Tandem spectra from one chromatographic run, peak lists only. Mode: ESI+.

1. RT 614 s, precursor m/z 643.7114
strong (>30%): 643.7095
weak (<5%): 99.0727 108.0753 115.0626 117.0804 157.0858 313.1698 361.1850 371.2012 375.2017 380.2155 380.7079 389.2148 402.2260 429.2443 431.7415 433.2389 447.2510 448.2552 460.7607 492.2769 505.2859 563.3216 605.3368 621.3600 638.7632

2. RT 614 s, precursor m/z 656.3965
strong (>30%): 117.0801 175.1189 361.1873 366.1958 380.2084 386.2080 389.2152 409.2283 419.2213 424.2359 447.2498 453.2495 453.7501 467.2634 477.2595 482.2679 491.2730 505.2892 518.2917 535.2963 563.3240 621.3564 651.3660 653.3718

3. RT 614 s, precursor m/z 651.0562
strong (>30%): 115.0654 117.0809 175.1142 303.1465 351.1898 361.1862 366.1930 366.6968 371.2094 373.1975 375.1954 380.2099 381.2078 389.2148 395.2120 409.2298 409.7338 419.2204 424.2323 424.7339 431.2351 438.2468 447.2488 453.2520 453.7545 460.2581 460.7579 467.2605 482.2667 489.7772 505.2898 540.3069 569.3233 649.3610
medium (5-30%): 147.0867 433.2390

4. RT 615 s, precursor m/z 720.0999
strong (>30%): 117.0798 175.1167 313.1686 374.1921 389.2168 403.2104 409.2292 433.2354 435.2115 438.2477 447.2472 461.2486 467.2680 490.2637 505.2869 519.2831 525.2946 548.3031 549.3024 563.3312 577.3259 621.3606 665.3926 667.3698 673.0533 673.3933 679.3978 716.4078 716.7413 717.0774 717.4125

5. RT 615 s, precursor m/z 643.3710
strong (>30%): 643.3710
weak (<5%): 117.0803 175.1155 331.1721 371.2063 373.1956 375.1967 380.2063 389.2130 409.2217 431.2354 433.2337 438.2393 447.2496 460.2520 467.2628 467.7656 491.2704 496.7833 505.2833 525.2984 547.2990 549.3055 563.3169 607.3416 641.8547

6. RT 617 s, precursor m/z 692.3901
strong (>30%): 692.3891
weak (<5%): 117.0769 157.1025 175.1162 313.1619 347.1670 371.1964 389.2046 408.2142 409.2226 417.2194 420.2120 424.2194 433.2289 438.2265 446.2322 447.2423 453.2416 463.2376 475.7514 477.2521 489.2553 496.2741 503.2558 504.7632 505.2735 518.2854 547.2900 563.3174 579.3029 637.3419 643.3535 643.6960 644.0317 644.3665 673.0367

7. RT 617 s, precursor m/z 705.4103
strong (>30%): 117.0771 175.1115 186.1022 331.1678 380.2063 388.1978 389.2058 409.2187 410.7130 438.7411 439.2299 447.2414 467.2529 497.2627 497.7642 505.2770 526.7832 563.3115 564.3191 621.3448 623.3309 658.0336 658.3698 679.3818 681.3633 701.7253 702.0539 702.3914 702.7207

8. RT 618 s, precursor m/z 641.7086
strong (>30%): 117.0780 175.1128 299.1522 331.1701 373.1920 375.1912 389.2068 402.2124 409.2178 431.2296 433.2303 438.2375 447.2407 460.7492 489.2650 491.2620 505.2733 549.2933 563.3129 607.3312 621.3475 639.0268

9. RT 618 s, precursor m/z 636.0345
strong (>30%): 117.0764 175.1125 313.1679 317.1585 331.1696 351.1871 371.1994 373.1935 375.1938 380.2013 380.7072 389.2072 402.2151 402.7132 409.2195 431.2282 431.7341 433.2274 434.2326 438.2380 438.7391 447.2437 448.2432 460.2470 460.7502 467.2563 467.7566 489.2628 491.2620 505.2767 518.2825 547.3026 563.3137 603.3353 607.3314 621.3451

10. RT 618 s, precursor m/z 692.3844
strong (>30%): 692.3845
weak (<5%): 115.0612 117.0757 175.1140 313.1612 359.1783 375.1895 388.1914 389.2072 405.1992 409.2189 417.2141 446.2311 447.2367 453.2352 467.2513 475.7455 482.2560 504.2630 505.2729 562.3011 563.3105 621.3454 637.3401 643.3492 644.0244 679.3831

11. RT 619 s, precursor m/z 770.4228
strong (>30%): 770.4245
weak (<5%): 115.0607 117.0767 173.0739 177.0891 201.1056 373.1873 381.1912 403.2024 417.2106 432.2177 463.2307 468.2416 475.2474 504.2608 505.7702 519.2676 533.2732 535.2742 555.2992 606.3126 692.0448 692.7244 707.0580 707.3929 721.3985 721.7342 722.0648 722.3962 722.7283 734.1404 750.7333

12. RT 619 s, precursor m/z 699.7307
strong (>30%): 117.0775 175.1126 177.0870 233.1450 313.1594 351.1791 380.2009 381.1901 389.2047 409.2158 410.2082 410.7065 439.2228 447.2370 467.2471 468.2361 468.7389 496.2603 497.2598 497.7577 507.2500 526.2867 526.7772 554.8085 563.3127 584.3149 603.3326 621.3478 643.3610 643.6876 644.0265 677.3738 677.7075 678.0413 697.3727 697.7111

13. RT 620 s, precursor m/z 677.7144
strong (>30%): 677.7133
weak (<5%): 87.0344 115.0632 117.0779 157.1053 175.1127 215.1199 313.1600 351.1826 366.1906 371.1958 380.6970 389.2041 395.2077 419.2134 447.2447 477.2478 482.2614 482.7595 505.2774 535.2831 563.3149 621.3452 628.6847 629.0182 629.3549 629.6814 630.0286 642.0872 651.3571 674.8578 675.1157 675.3600 675.6095

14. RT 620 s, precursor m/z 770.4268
strong (>30%): 770.4270
weak (<5%): 117.0787 151.0651 177.0945 351.1746 366.1794 380.2026 389.1792 402.2139 418.2038 421.1875 425.2109 431.2332 447.2313 489.2628 491.2519 505.2778 525.7772 541.2836 563.3023 570.8152 621.3498 629.0280 692.0498 692.3896 692.7180 721.3970 721.7397 722.0677 722.3932 722.7426 723.3987

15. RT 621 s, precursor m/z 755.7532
strong (>30%): 755.7538
weak (<5%): 129.0559 133.0679 177.0915 179.0966 186.1022 292.1416 328.1559 337.1679 347.1643 375.1903 381.6941 408.2079 417.7133 446.2296 453.2457 489.2639 533.2840 535.2797 628.8448 677.3800 692.0515 692.7177 706.7254 707.0618 707.3936 707.7332 708.0568 709.3854 711.3680 736.4057 749.4185 753.4111

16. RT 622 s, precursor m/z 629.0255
strong (>30%): 629.0253
weak (<5%): 117.0770 175.1120 313.1642 331.1711 342.1779 351.1838 371.1983 380.2036 389.2081 409.2199 438.2401 447.2431 467.2574 467.7574 496.2727 496.7772 505.2811 506.2833 525.2935 525.8032 563.3174 621.3516 622.3528 627.3419

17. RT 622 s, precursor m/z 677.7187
strong (>30%): 677.7186
weak (<5%): 117.0769 175.1152 331.1724 361.1783 371.2027 380.2017 389.2067 395.2112 409.2211 419.2167 424.2249 447.2421 453.2424 477.2494 482.2597 482.7655 483.2625 505.2786 525.2964 563.3113 621.3508 629.3589 651.3594 674.8630 675.1191 675.3646

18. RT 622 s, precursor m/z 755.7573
strong (>30%): 755.7582
weak (<5%): 117.0781 175.1137 233.1485 347.1674 367.1761 389.2031 438.2322 447.2491 454.2351 475.2500 490.7596 497.2609 503.2665 519.2831 524.2767 526.7757 541.2808 563.3096 621.3464 627.3309 629.3506 665.3622 677.7158 679.3826 692.0605 692.3956 706.7271 707.0674 707.3989 707.7291 754.0120

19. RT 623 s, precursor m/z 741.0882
strong (>30%): 741.0884
weak (<5%): 99.0744 108.0741 117.0797 233.1524 271.1239 313.1662 347.1693 403.7018 410.7126 424.2238 433.2285 477.2534 491.2708 496.2758 504.7659 563.3170 628.6967 651.3633 677.3834 678.0493 687.0593 692.0633 692.3898 692.7268 693.0653 700.6333 709.3991 737.4164 738.4287

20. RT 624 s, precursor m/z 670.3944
strong (>30%): 117.0802 157.0923 175.1155 255.1282 337.1748 361.1797 366.1918 366.6949 371.1985 380.2072 380.7098 389.2071 395.2089 409.2230 409.7224 419.2193 424.2279 424.7268 431.2393 433.2335 438.2406 447.2447 453.2427 453.7441 458.2577 467.2577 482.2665 482.7607 496.2835 505.2848 511.2814 540.3010 621.3541 628.6984 629.0306 667.3414

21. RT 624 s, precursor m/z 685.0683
strong (>30%): 117.0782 133.0713 197.0925 313.1635 347.1670 351.1905 359.1802 371.2032 379.2038 380.2048 388.2049 389.2101 405.2052 409.2200 417.2210 417.7238 431.2341 438.2419 446.2366 446.7387 447.2466 463.2403 467.7635 475.2548 504.2774 504.7822 505.2845 554.8040 563.3205 628.6912 629.3623 643.7049 662.7207 663.3818 667.3823 682.7080

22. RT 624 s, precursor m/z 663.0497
strong (>30%): 663.0474
weak (<5%): 115.0634 117.0780 158.9457 175.1148 313.1666 361.1825 371.2023 375.1913 380.2070 389.2073 402.2147 409.7263 429.2369 431.2303 433.2319 447.2424 460.2525 477.2617 496.2838 547.3047 563.3234 621.3560 643.3618 643.7110

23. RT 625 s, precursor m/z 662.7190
strong (>30%): 662.7186
weak (<5%): 87.0358 108.0757 115.0639 117.0796 175.1177 186.1032 315.1597 375.1964 389.2145 402.2196 409.2264 409.7320 433.2338 438.2429 447.2489 448.2544 460.2549 489.2709 492.2785 505.2855 506.2941 563.3261 607.3453 643.7032

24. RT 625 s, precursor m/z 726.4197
strong (>30%): 726.4213
medium (5-30%): 677.7235
weak (<5%): 115.0665 117.0821 330.1689 375.1996 389.2111 395.2085 395.7165 415.2256 424.2300 431.2303 439.2354 446.2437 453.2518 453.7537 467.2578 496.2859 504.7821 511.2800 563.3167 677.3932 678.0581 678.3920 678.7372 679.0560 679.3926 707.4159 711.3990 723.4089

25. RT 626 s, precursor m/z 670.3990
strong (>30%): 117.0797 351.1938 361.1845 366.1950 389.2119 395.2124 395.7138 402.2195 409.2277 419.2221 424.2309 438.2437 438.7478 447.2488 453.2487 467.2685 477.2555 482.2686 482.7660 496.2849 505.2827 511.2834 540.3038 540.8061 598.3339 628.6949 668.3699
medium (5-30%): 115.0634 175.1148 337.1820 375.1950 380.2073 487.2701 648.0466 667.3472 667.8704

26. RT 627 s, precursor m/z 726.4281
strong (>30%): 726.4285
weak (<5%): 101.0873 117.0799 323.1656 361.1903 388.2098 389.2163 395.2134 417.2252 419.2209 424.2301 430.2433 438.2456 439.2387 447.2524 453.2525 477.2640 482.2656 489.7851 496.2814 526.3014 555.3156 621.3596 677.3976 677.7326 678.0654 678.4030 678.7355 680.4041

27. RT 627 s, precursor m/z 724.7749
strong (>30%): 381.1994 389.2158 410.2181 439.2429 468.2559 677.3969 677.7355 678.0692 678.4006 721.4193 721.7562
medium (5-30%): 157.1096 331.1785 409.2308 424.2329 429.2460 447.2536 453.2479 460.2589 467.2650 482.2717 489.2828 505.2921 555.3090 563.3291 621.3661 623.3584 678.7426 679.3950 680.4028 689.6424 709.4085 722.0895 722.4259

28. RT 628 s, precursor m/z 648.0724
strong (>30%): 648.0708
weak (<5%): 99.0736 117.0849 175.1239 313.1825 380.7285 389.2284 409.2485 429.2527 438.2669 438.7690 447.2714 448.2747 467.2805 467.7844 496.2991 496.8040 505.3072 525.3228 554.3448 563.3492 621.3854 622.3963 628.7274 645.8928 646.1545 646.3957

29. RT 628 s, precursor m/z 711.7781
strong (>30%): 711.7776
medium (5-30%): 663.4117
weak (<5%): 117.0861 351.2031 359.2046 361.1990 371.2214 389.2246 402.7417 405.2271 409.2453 417.2381 424.2567 429.2610 431.7557 433.2527 437.2503 459.2845 463.2639 562.3375 563.3491 648.4108 662.7476 663.0778 663.7465 664.0800 678.4089 679.4252 692.0999 696.4171 709.9448

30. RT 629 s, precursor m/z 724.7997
strong (>30%): 99.0748 133.0767 233.1631 380.2238 381.2156 389.2297 409.2437 410.2336 438.2610 439.2571 446.2575 447.2646 449.2467 460.2775 505.3085 526.3113 533.3220 563.3460 584.3514 621.3856 677.4202 677.7604 678.0936 679.4204 721.4430 721.7792 722.1133 722.4429

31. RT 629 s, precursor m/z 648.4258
strong (>30%): 648.4260
weak (<5%): 115.0732 117.0892 175.1297 233.1686 255.1483 313.1913 331.1992 342.2055 371.2318 380.2319 389.2434 409.2552 409.7601 438.2733 438.7794 447.2814 467.2946 496.8167 505.3216 525.3359 563.3581 564.3663 583.3751 603.3926 621.3988 628.7473 645.6525 645.9077

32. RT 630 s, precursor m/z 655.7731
strong (>30%): 117.0886 157.0997 175.1303 179.1073 186.1193 331.2018 373.2272 375.2255 380.2349 389.2392 402.2495 409.2544 431.2677 433.2658 438.2780 438.7749 447.2815 460.2918 467.2982 467.7984 489.3112 489.8125 496.3160 496.8140 505.3179 525.3390 547.3448 652.9006
medium (5-30%): 313.1882 317.1823 351.2135 373.7310 429.2663 460.7871 525.8410 653.4169

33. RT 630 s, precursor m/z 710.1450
strong (>30%): 447.2847 505.3180 662.7648 663.1022 663.4352 663.7656 707.1249
medium (5-30%): 117.0879 175.1280 313.1925 350.2054 380.2356 389.2372 405.2364 417.2523 417.7541 433.2673 446.2733 460.7869 467.2928 496.3161 504.3154 521.3137 563.3634 564.3709 591.3771 637.3915 679.4462 707.4648

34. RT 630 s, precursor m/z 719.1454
strong (>30%): 117.0888 313.1896 371.2303 381.2297 389.2381 410.2425 439.2663 439.7666 446.2724 447.2841 467.2980 468.2871 468.7944 475.2940 496.3122 497.3081 526.3318 555.3516 648.0884 648.4235 662.7668 663.1005 663.4362 663.7715 677.4407 696.7863 717.1193
medium (5-30%): 133.0818 157.0957 352.2031 438.2733 497.8092 525.3353 526.8270 555.8452 697.4555

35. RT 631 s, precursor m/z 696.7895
strong (>30%): 696.7894
medium (5-30%): 648.0892 648.4260 648.7592
weak (<5%): 115.0746 117.0888 172.1058 175.1280 233.1687 313.1879 366.2237 395.2450 409.7634 419.2503 424.2626 438.7780 448.2861 453.2797 482.3015 505.3189 512.3193 607.3930 621.4030 649.0997 649.4401 677.4406 677.7611 678.9348 679.4506 693.1313 694.1177 694.4651

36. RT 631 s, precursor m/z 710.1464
strong (>30%): 175.1275 389.2441 417.2540 431.2672 438.2761 447.2805 504.3140 505.3206 621.4023 662.7678 663.1008 663.4372 663.7722 679.4427 695.4376
medium (5-30%): 117.0883 313.1899 347.1960 388.2320 409.2557 419.2515 446.2749 453.2765 475.2932 496.3174 525.3350 533.8433 563.3625 707.1243

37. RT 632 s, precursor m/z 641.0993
strong (>30%): 117.0885 175.1284 313.1920 322.1949 351.2153 371.2328 380.2374 389.2412 409.2557 409.7615 438.2770 438.7780 447.2808 467.2973 467.7997 496.3178 496.8209 505.3224 525.3380 621.4069
medium (5-30%): 115.0715 186.1196 255.1530 273.1747 331.2025 351.7180 380.7378 429.2709 439.2823 448.2810 487.3154 516.3340 525.8427 554.8589 563.3625 603.3945

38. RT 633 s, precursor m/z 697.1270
strong (>30%): 697.1268
weak (<5%): 117.0893 313.1932 380.2350 389.2453 395.2427 409.2576 419.2544 424.2652 438.2784 447.2821 453.2840 453.7859 477.2923 482.3022 482.8048 496.3149 505.3233 511.8320 525.3448 535.3355 540.3429 563.3649 593.3702 621.4001 622.4116 648.0917 648.4253 648.7570 649.0941 677.7883 679.4477

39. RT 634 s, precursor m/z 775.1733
strong (>30%): 775.1728
medium (5-30%): 726.4766 726.8099
weak (<5%): 115.0739 133.0825 137.1128 151.0834 162.9932 321.1860 377.2024 388.7360 391.2211 424.2576 433.2726 439.7643 461.2863 483.2975 504.3188 505.3224 511.3224 519.3361 547.3353 577.3690 584.3702 648.0811 662.4548 697.1245 711.4595 712.1388 726.1427 727.1433 727.4785 737.5101 772.8650 773.4830

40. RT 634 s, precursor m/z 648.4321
strong (>30%): 648.4321
weak (<5%): 117.0889 175.1300 313.1921 331.2044 351.2180 371.2350 380.2383 389.2449 409.2605 438.2815 438.7826 447.2842 448.2882 467.3002 467.8010 496.3198 496.8259 505.3266 525.3416 563.3672 621.4084 622.4128 645.4127 645.6654 645.9161 646.1675 646.4181

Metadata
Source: Mus musculus
Instrument: maXis
Sample: treatment: GOS in drinking water; material: feces; treatment stage: Treatment; method: C18 reverse phase, positive ESI LC-MS/MS; time: day of treatment: d3
Tags: Metabolomics
